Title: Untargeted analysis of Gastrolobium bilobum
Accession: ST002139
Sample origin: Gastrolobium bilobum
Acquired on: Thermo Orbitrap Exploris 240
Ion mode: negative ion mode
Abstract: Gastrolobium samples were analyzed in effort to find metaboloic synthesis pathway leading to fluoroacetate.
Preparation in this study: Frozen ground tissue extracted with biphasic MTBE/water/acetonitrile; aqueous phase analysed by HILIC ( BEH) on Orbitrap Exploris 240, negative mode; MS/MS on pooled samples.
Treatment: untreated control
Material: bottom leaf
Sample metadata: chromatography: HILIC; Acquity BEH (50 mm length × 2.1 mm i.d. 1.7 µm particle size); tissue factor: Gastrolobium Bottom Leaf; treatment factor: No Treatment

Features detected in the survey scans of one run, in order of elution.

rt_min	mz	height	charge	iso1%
0.49	50.0224	1.8e5	-	-
0.49	266.9123	8.5e4	-	-
0.49	435.1882	8.0e4	-	-
0.49	60.4751	6.8e4	-	-
0.49	162.9138	1.8e5	-	-
0.49	394.1720	1.4e5	-	-
0.49	368.9663	1.1e5	-	-
0.49	402.8380	8.2e4	-	-
0.49	135.8948	5.8e4	-	-
0.49	420.1512	2.5e5	1	24
0.49	316.9211	1.4e5	-	-
0.49	283.9888	6.2e4	-	-
0.49	174.9262	5.6e4	-	-
0.49	369.8713	5.2e4	-	-
0.49	365.8494	7.7e4	-	-
0.49	174.0409	7.1e4	-	-
0.49	505.1759	6.0e4	-	-
0.50	304.0784	3.5e5	-	-
0.50	98.9392	7.7e4	-	-
0.50	346.0780	7.4e4	-	-
0.50	220.9269	6.4e4	-	-
0.50	408.1513	6.3e4	-	-
0.50	122.8944	6.0e4	-	-
0.50	93.0079	4.7e5	-	-
0.50	227.0596	1.2e5	-	-
0.50	442.1106	1.1e5	-	-
0.50	287.0884	1.0e5	-	-
0.50	118.9242	7.2e4	-	-
0.50	379.1148	6.2e4	-	-
0.50	319.0783	6.1e4	-	-
0.50	387.8435	5.5e4	-	-
0.50	362.0727	5.3e4	-	-
0.50	119.9076	5.1e4	-	-
0.50	134.8946	3.8e5	-	-
0.50	426.1155	3.1e5	1	17
0.50	136.8917	1.6e5	-	-
0.50	225.8700	1.0e5	-	-
0.50	352.9926	6.6e4	-	-
0.50	504.1724	2.9e5	-	-
0.50	432.1872	1.3e5	-	-
0.50	226.8242	5.7e4	-	-
0.50	447.1025	4.9e4	-	-
0.51	363.1198	3.0e5	1	21
0.51	208.0324	5.0e4	-	-
0.51	231.9241	4.9e4	-	-
0.51	256.0830	1.2e5	-	-
0.51	195.8553	7.1e4	-	-
0.51	214.8733	5.0e4	-	-
0.51	282.8410	2.1e5	-	-
0.51	487.1826	6.2e4	-	-
0.51	222.8299	1.8e5	-	-
0.51	263.8900	1.7e5	-	-
0.51	195.8109	1.6e5	-	-
0.51	297.8692	1.6e5	-	-
0.51	229.9010	1.1e5	-	-
0.51	383.8475	8.6e4	-	-
0.51	301.8632	5.1e4	-	-
0.52	259.8161	2.4e5	-	-
0.52	261.8925	1.9e5	-	-
0.52	299.8662	1.4e5	-	-
0.52	197.8080	1.4e5	-	-
0.52	366.8574	9.0e4	-	-
0.52	294.0765	7.4e4	-	-
0.52	255.8222	5.3e5	-	-
0.52	257.8192	5.1e5	-	-
0.52	231.0372	1.2e5	-	-
0.52	194.8557	1.0e5	-	-
0.52	196.8533	9.9e4	-	-
0.52	199.8050	7.6e4	-	-
0.52	225.9781	6.3e4	-	-
0.52	170.8843	4.8e4	-	-
0.52	207.9186	3.3e5	-	-
0.52	434.2027	3.1e5	-	-
0.52	153.8686	7.1e4	-	-
0.52	99.9258	7.1e4	-	-
0.52	155.8656	5.4e4	-	-
0.52	185.8657	9.2e4	-	-
0.52	294.0469	8.5e4	-	-
0.52	424.1360	4.9e4	-	-
0.53	116.0353	8.5e4	-	-
0.53	403.1613	8.1e4	-	-
0.53	203.0496	2.1e5	-	-
0.53	417.2132	2.0e5	1	24
0.53	132.8679	1.8e5	-	-
0.53	134.8652	1.3e5	-	-
0.53	168.0415	1.2e5	-	-
0.53	191.8551	1.1e5	-	-
0.53	201.0769	6.6e4	-	-
0.53	266.0453	6.2e4	-	-
0.53	401.1090	5.3e4	-	-
0.53	231.0809	1.2e5	-	-
0.53	363.1047	1.1e5	1	24
0.53	352.0677	6.4e4	-	-
0.53	168.0666	5.3e4	-	-
0.53	199.8869	4.7e4	-	-
0.53	447.1339	8.3e4	-	-
0.53	275.9061	7.5e4	-	-
0.53	421.0912	4.7e4	-	-
0.54	419.1026	1.7e5	1	30
0.54	469.0962	7.6e4	-	-
0.54	231.9436	6.9e4	-	-
0.54	136.8629	6.3e4	-	-
0.54	423.0904	5.4e4	-	-
0.54	155.8742	5.3e4	-	-
0.54	157.0506	1.1e5	-	-
0.54	289.0720	8.3e4	-	-
0.54	300.1089	1.8e5	1	17
0.54	391.0802	9.3e4	-	-
0.54	119.9470	6.0e4	-	-
0.54	145.0507	1.7e5	-	-
0.54	197.8898	1.3e5	-	-
0.54	346.1144	8.9e4	-	-
0.54	382.1354	6.4e4	-	-
0.54	189.0405	5.7e4	-	-
0.54	336.9992	4.8e4	-	-
0.54	175.9812	9.7e4	-	-
0.55	214.1085	9.0e4	-	-
0.55	120.0316	1.9e5	-	-
0.55	204.0856	8.0e4	-	-
0.55	409.1506	6.1e4	-	-
0.55	584.1987	4.9e4	-	-
0.55	500.1834	1.3e5	-	-
0.55	163.9288	5.6e4	-	-
0.55	515.1538	5.3e4	-	-
0.56	129.9364	1.6e5	-	-
0.56	549.1766	7.1e4	-	-
0.56	50.0224	7.3e4	-	-
0.56	499.1798	5.1e5	-	-
0.56	485.1118	6.9e4	-	-
0.56	379.1978	6.6e4	-	-
0.57	197.9632	1.3e5	-	-
0.57	444.1698	5.0e4	-	-
0.57	435.2127	6.1e4	-	-
0.57	390.1394	5.5e4	-	-
0.57	357.0981	1.8e5	1	24
0.57	501.1957	2.8e5	-	-
0.57	397.1547	6.5e4	-	-
0.58	169.8341	8.4e4	-	-
0.58	165.0226	8.1e4	-	-
0.58	267.0874	6.0e4	-	-
0.58	379.1613	1.7e5	-	-
0.58	102.9488	9.0e4	-	-
0.58	293.1762	5.0e4	-	-
0.58	389.1353	2.0e5	-	-
0.58	161.0456	1.4e5	-	-
0.58	447.0933	1.2e5	-	-
0.58	452.2033	7.6e4	-	-
0.58	164.8362	7.1e4	-	-
0.58	510.0889	5.0e4	-	-
0.59	99.9258	7.1e4	-	-
0.59	118.9926	3.0e5	-	-
0.59	396.1513	2.8e5	-	-
0.59	369.1324	5.2e4	-	-
0.59	267.9529	4.7e4	-	-
0.59	68.9958	1.4e5	-	-
0.59	173.0455	7.8e4	-	-
0.59	335.8910	6.5e4	-	-
0.59	247.9631	2.1e5	-	-
0.59	163.0401	1.8e5	1	16
0.59	157.9676	1.3e5	-	-
0.59	201.9575	9.6e4	-	-
0.59	185.9626	8.5e4	-	-
0.59	297.1531	7.1e4	-	-
0.60	232.9313	5.4e5	-	-
0.60	93.0079	3.8e5	-	-
0.60	173.9625	2.1e5	-	-
0.60	425.1763	1.3e5	-	-
0.60	182.9935	1.0e5	-	-
0.60	247.9994	9.5e4	-	-
0.60	208.9859	8.2e4	-	-
0.60	75.0087	7.8e4	-	-
0.60	171.0299	7.5e4	-	-
0.60	167.8367	7.5e4	-	-
0.60	139.0037	6.9e4	-	-
0.60	423.1794	3.7e5	-	-
0.60	89.0244	2.9e5	-	-
0.60	190.9654	9.6e4	-	-
0.60	217.1081	8.5e4	-	-
0.60	421.2444	5.0e4	-	-
0.60	185.0819	1.5e5	-	-
0.60	173.0819	5.2e4	-	-
0.60	245.9837	4.9e4	-	-
0.60	451.2019	3.9e5	-	-
0.60	404.1198	1.4e5	-	-
0.60	188.9419	7.6e4	-	-
0.61	187.9418	5.6e5	-	-
0.61	229.9372	2.9e5	-	-
0.61	311.1687	1.2e5	1	25
0.61	233.9364	1.1e5	-	-
0.61	438.1618	7.6e4	-	-
0.61	371.0984	7.6e4	-	-
0.61	368.1199	6.4e4	-	-
0.61	249.9423	5.7e4	-	-
0.61	387.1301	1.2e5	-	-
0.61	392.1564	1.1e5	1	34
0.61	168.9894	8.7e4	-	-
0.61	424.1826	8.6e4	-	-
0.61	514.3250	5.2e4	-	-
0.61	102.9319	4.7e4	-	-
0.61	434.2116	4.0e5	-	-
0.61	93.0079	3.7e5	-	-
0.61	363.1049	2.1e5	1	16
0.62	388.0886	2.9e5	1	18
0.62	375.1661	1.9e5	-	-
0.62	129.9758	1.3e5	-	-
0.62	146.9227	5.9e4	-	-
0.62	362.8755	4.8e4	-	-
0.62	414.1020	8.7e4	-	-
0.62	338.0828	6.3e4	-	-
0.62	313.1059	6.0e4	-	-
0.62	346.1144	4.5e5	1	16
0.62	336.0856	1.6e5	-	-
0.62	507.1145	1.3e5	-	-
0.62	377.1820	1.2e5	1	22
0.62	340.1252	8.1e4	-	-
0.62	377.1355	5.1e4	-	-
0.62	440.1311	1.0e5	-	-
0.62	171.9469	7.6e4	-	-
0.62	142.9290	7.6e4	-	-
0.62	96.0203	5.1e4	-	-
0.63	323.1349	1.9e5	1	15
0.63	231.0810	1.2e5	-	-
0.63	500.1834	9.0e4	-	-
0.63	517.1698	4.7e4	-	-
0.64	174.0594	1.1e5	-	-
0.64	102.0196	9.9e4	-	-
0.64	170.0459	6.9e4	-	-
0.64	339.8384	6.7e4	-	-
0.64	531.1170	5.5e4	-	-
0.65	171.0663	1.2e5	-	-
0.65	502.1988	8.3e4	-	-
0.65	101.9415	5.3e4	-	-
0.65	549.1765	5.5e4	-	-
0.65	223.9086	4.8e4	-	-
0.65	118.9925	2.5e5	-	-
0.65	227.0546	6.4e4	-	-
0.66	236.8305	5.9e4	-	-
0.66	215.0562	1.6e5	1	13
0.66	159.0299	3.7e5	-	-
0.66	97.0295	5.5e4	-	-
0.66	132.0302	1.1e5	-	-
0.67	281.0626	1.9e5	-	-
0.67	591.0969	1.0e5	-	-
0.67	222.0256	9.9e4	-	-
0.67	273.0229	9.2e4	-	-
0.67	223.0459	1.6e5	-	-
0.67	545.0911	1.4e5	-	-
0.67	325.0930	1.1e5	-	-
0.67	189.9316	7.7e4	-	-
0.68	213.0171	1.9e5	-	-
0.68	215.0142	6.2e4	-	-
0.68	291.0334	4.2e5	1	10
0.68	53.0120	2.1e5	-	-
0.68	213.8798	7.4e4	-	-
0.68	295.1150	5.7e4	-	-
0.68	240.0361	5.5e5	1	8
0.68	200.0200	9.7e4	-	-
0.68	232.1191	6.6e4	-	-
0.68	354.1042	5.6e4	-	-
0.69	177.0404	2.0e5	-	-
0.69	375.0908	1.1e5	-	-
0.69	332.0600	7.4e4	-	-
0.69	561.0650	5.3e4	-	-
0.69	623.0342	5.3e4	-	-
0.69	252.0475	4.8e4	-	-
0.69	206.0670	2.2e5	-	-
0.69	341.0302	1.1e5	-	-
0.69	358.1007	8.0e4	-	-
0.69	513.0807	7.8e4	-	-
0.70	223.0570	1.1e5	-	-
0.70	212.0048	1.1e5	-	-
0.70	463.2552	6.5e4	-	-
0.70	337.1142	5.7e4	-	-
0.70	480.2452	7.2e4	-	-
0.70	386.1178	7.7e4	-	-
0.70	363.9732	5.1e4	-	-
0.70	227.0571	6.8e4	-	-
0.70	421.0909	6.0e4	-	-
0.71	504.1722	7.4e4	-	-
0.71	254.0437	7.0e4	-	-
0.71	448.1098	2.4e5	1	22
0.71	364.1249	6.0e4	-	-
0.71	218.0670	5.9e4	-	-
0.71	487.1821	4.7e4	-	-
0.71	53.0120	1.3e5	-	-
0.71	233.0668	8.8e4	-	-
0.71	385.1141	3.4e5	-	-
0.71	314.0131	1.3e5	-	-
0.71	301.1293	6.0e4	-	-
0.71	390.8704	5.4e4	-	-
0.72	391.0804	7.8e4	-	-
0.72	296.0625	5.0e4	-	-
0.72	313.1061	4.9e4	-	-
0.72	184.9848	4.7e4	-	-
0.72	391.1225	5.5e4	-	-
0.72	389.1344	1.1e5	-	-
0.73	418.0992	2.7e5	-	-
0.73	311.0986	6.2e4	-	-
0.73	464.1776	7.3e4	-	-
0.73	383.1560	5.3e4	-	-
0.73	118.9926	2.7e5	-	-
0.73	356.1071	5.3e4	-	-
0.73	246.0596	5.0e4	-	-
0.74	227.0573	4.1e5	-	-
0.74	286.9864	6.6e4	-	-
0.74	147.0663	6.2e4	-	-
0.74	75.0087	8.0e4	-	-
0.74	209.0431	6.2e4	-	-
0.74	355.1035	3.0e5	-	-
0.74	233.9295	1.7e5	-	-
0.74	263.0021	1.4e5	-	-
0.74	316.7391	5.9e4	-	-
0.75	419.1026	5.4e4	-	-
0.75	181.0718	7.1e4	-	-
0.75	406.1355	5.0e4	-	-
0.75	244.0044	9.4e4	-	-
0.76	194.9243	4.8e4	-	-
0.76	188.9331	9.1e4	-	-
0.76	185.8656	5.2e4	-	-
0.77	346.1144	2.8e5	1	18
0.77	336.0857	1.0e5	-	-
0.77	169.8341	6.8e4	-	-
0.77	160.8420	1.8e5	-	-
0.77	173.0455	1.6e5	1	11
0.77	349.8671	6.0e4	-	-
0.77	236.0412	5.7e4	-	-
0.77	253.0678	5.3e4	-	-
0.77	300.1089	5.3e5	-	-
0.77	286.0181	7.8e4	-	-
0.77	326.9034	6.3e4	-	-
0.77	167.8367	5.8e4	-	-
0.77	377.1089	4.8e4	-	-
0.77	170.8709	5.4e4	-	-
0.78	180.8997	1.2e5	-	-
0.78	301.1123	1.0e5	-	-
0.78	275.0710	5.7e4	-	-
0.78	202.0730	5.3e4	-	-
0.78	323.0985	5.2e4	-	-
0.78	129.9758	1.3e5	-	-
0.78	296.1364	1.3e5	-	-
0.79	162.8391	1.8e5	-	-
0.79	257.8192	9.2e4	-	-
0.79	387.1299	6.1e4	-	-
0.79	146.9230	4.7e4	-	-
0.79	231.9456	1.9e5	-	-
0.79	512.2038	1.2e5	-	-
0.79	498.0243	1.2e5	-	-
0.79	375.0907	1.0e5	-	-
0.79	255.8222	8.4e4	-	-
0.79	310.1158	5.2e4	-	-
0.80	131.0350	3.4e5	1	8
0.80	258.9159	1.5e5	-	-
0.80	404.1200	4.8e4	-	-
0.80	93.0079	3.9e5	-	-
0.80	134.8947	1.1e5	-	-
0.80	358.1008	1.0e5	-	-
0.80	363.0809	5.2e4	-	-
0.80	149.0456	3.0e5	1	9
0.80	101.0244	2.3e5	-	-
0.80	119.0350	1.2e5	-	-
0.80	313.0353	6.2e4	-	-
0.80	327.0870	5.5e4	-	-
0.80	263.0384	2.5e5	-	-
0.80	212.0412	2.1e5	-	-
0.80	426.1156	1.0e5	1	29
0.80	113.9889	9.9e4	-	-
0.80	68.9957	8.5e4	-	-
0.80	365.0920	8.5e4	-	-
0.80	191.8552	6.7e4	-	-
0.81	348.1020	1.2e5	-	-
0.81	187.0193	8.6e4	-	-
0.81	185.0222	2.3e5	-	-
0.81	164.8361	7.3e4	-	-
0.81	340.0886	5.5e4	-	-
0.81	337.0696	1.6e5	-	-
0.81	195.0510	1.4e5	-	-
0.81	241.8990	8.7e4	-	-
0.81	363.1198	8.3e4	-	-
0.82	128.9596	1.6e5	-	-
0.82	357.0981	1.3e5	-	-
0.82	339.0667	6.7e4	-	-
0.82	146.0347	5.1e4	-	-
0.83	87.0087	6.7e4	-	-
0.83	260.0888	5.4e4	-	-
0.84	299.0407	1.0e5	-	-
0.84	348.0337	7.9e4	-	-
0.84	388.0886	7.8e4	-	-
0.84	243.8994	6.5e4	-	-
0.84	227.0549	6.2e4	-	-
0.84	136.8917	4.8e4	-	-
0.84	249.0436	2.5e5	-	-
0.84	407.1350	8.4e4	-	-
0.85	233.9431	1.3e5	-	-
0.85	198.0400	1.1e5	-	-
0.85	233.9725	5.1e5	-	-
0.85	135.0506	4.1e5	-	-
0.85	172.0209	2.5e5	-	-
0.85	235.9977	6.0e4	-	-
0.85	287.1500	6.2e4	-	-
0.85	335.0987	5.2e4	-	-
